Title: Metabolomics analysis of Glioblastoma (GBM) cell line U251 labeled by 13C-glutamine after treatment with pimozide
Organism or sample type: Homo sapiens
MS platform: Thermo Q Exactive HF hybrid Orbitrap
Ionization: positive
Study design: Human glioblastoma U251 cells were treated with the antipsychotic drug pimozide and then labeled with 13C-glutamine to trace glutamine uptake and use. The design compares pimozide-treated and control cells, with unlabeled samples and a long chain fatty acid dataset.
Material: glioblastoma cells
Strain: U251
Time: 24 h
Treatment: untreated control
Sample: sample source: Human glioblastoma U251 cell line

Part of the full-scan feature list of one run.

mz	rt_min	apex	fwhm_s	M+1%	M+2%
125.096	15.00	1.9e5	13	11	-
167.106	15.02	3.8e5	14	-	-
379.248	15.02	1.1e6	3	36	-
80.948	15.03	3.0e5	213	-	-
269.137	15.04	4.2e5	6	-	-
223.130	15.11	2.2e5	5	-	-
421.259	15.12	3.6e5	2	38	-
69.045	15.13	2.9e5	2	-	-
227.127	15.13	2.3e5	7	12	-
69.045	15.16	2.9e5	2	-	-
74.096	15.17	3.0e5	25	-	-
355.062	15.19	2.6e5	10	23	-
288.180	15.19	2.3e5	5	18	-
69.045	15.19	2.9e5	2	-	-
107.070	15.19	6.2e5	5	-	-
279.120	15.19	3.9e5	5	-	-
257.138	15.19	1.5e5	5	-	-
89.059	15.20	2.7e5	5	-	-
185.115	15.20	8.0e5	5	-	-
74.096	15.20	2.8e5	3	-	-
275.168	15.20	3.4e5	4	-	-
313.161	15.22	2.9e5	5	17	-
401.261	15.23	6.9e5	3	43	-
272.040	15.28	6.7e5	4	14	-
294.022	15.28	4.2e5	4	15	9
857.161	15.31	1.6e5	5	155	-
241.068	15.31	7.5e5	4	10	-
345.151	15.31	4.8e5	6	17	-
261.073	15.31	4.5e5	6	-	-
779.603	15.31	4.4e5	4	-	-
443.271	15.31	3.1e5	2	43	-
257.042	15.31	2.1e5	4	11	-
714.638	15.31	2.1e5	4	-	-
857.763	15.31	1.8e5	3	-	-
242.138	15.31	1.8e5	10	-	-
779.512	15.31	4.3e5	4	-	-
779.694	15.31	3.7e5	3	-	-
857.362	15.31	3.6e5	3	-	-
857.462	15.31	3.2e5	4	-	-
714.721	15.31	2.4e5	4	-	-
779.876	15.31	2.2e5	3	-	-
714.888	15.31	1.5e5	3	-	-
857.562	15.31	2.8e5	4	-	-
714.554	15.32	2.2e5	3	-	-
779.785	15.32	2.7e5	4	-	-
779.330	15.32	2.4e5	3	-	-
265.069	15.32	3.5e5	3	13	-
779.421	15.32	3.4e5	4	-	-
243.087	15.32	3.3e5	3	-	-
857.261	15.32	3.1e5	4	-	-
160.068	15.32	2.1e5	4	-	-
769.144	15.32	1.6e5	3	-	-
769.235	15.33	1.6e5	3	-	-
219.137	15.34	3.0e5	3	14	-
244.154	15.37	5.3e5	12	15	-
256.154	15.39	1.8e5	6	-	-
540.303	15.40	3.0e5	2	58	-
423.274	15.41	4.3e5	2	43	-
304.175	15.43	1.5e5	8	19	-
465.285	15.47	2.0e5	3	44	-
445.287	15.55	3.2e5	2	44	-
195.099	15.57	5.3e5	4	10	-
257.136	15.58	3.6e5	7	-	-
101.060	15.59	8.2e5	8	-	-
252.180	15.59	5.2e5	8	-	-
487.298	15.59	1.6e5	2	40	-
240.159	15.60	1.6e5	2	-	-
246.170	15.60	1.0e6	9	13	-
251.125	15.60	6.3e5	9	13	-
280.151	15.60	4.4e5	2	15	-
258.170	15.60	4.0e5	3	-	-
229.143	15.60	3.1e5	9	11	-
267.120	15.63	2.7e5	9	14	-
262.165	15.64	3.1e5	6	-	-
467.300	15.65	2.1e5	2	46	-
239.127	15.68	3.8e5	5	13	-
256.154	15.68	3.8e5	4	-	-
169.086	15.68	3.7e5	10	10	-
181.086	15.68	2.7e5	4	11	-
211.096	15.68	2.6e5	6	13	-
109.065	15.68	1.8e5	7	-	-
229.107	15.68	4.1e5	5	12	-
246.133	15.69	9.8e5	5	13	-
228.122	15.69	1.8e5	6	-	-
260.185	15.70	1.4e5	4	-	-
130.159	15.70	7.8e5	22	9	-
343.172	15.70	1.6e5	9	-	-
288.180	15.71	2.0e5	7	-	-
269.136	15.71	2.5e5	11	-	-
255.120	15.72	2.6e5	4	13	-
489.314	15.74	1.8e5	2	52	-
329.156	15.74	5.0e5	5	16	-
290.142	15.77	4.5e5	3	15	-
267.157	15.78	2.1e5	6	13	-
171.101	15.78	1.5e5	5	-	-
207.159	15.80	4.1e5	3	8	-
250.165	15.80	3.7e5	7	15	-
224.185	15.80	1.9e5	3	-	-
237.148	15.82	3.2e5	5	14	-
264.144	15.85	1.9e5	7	-	-
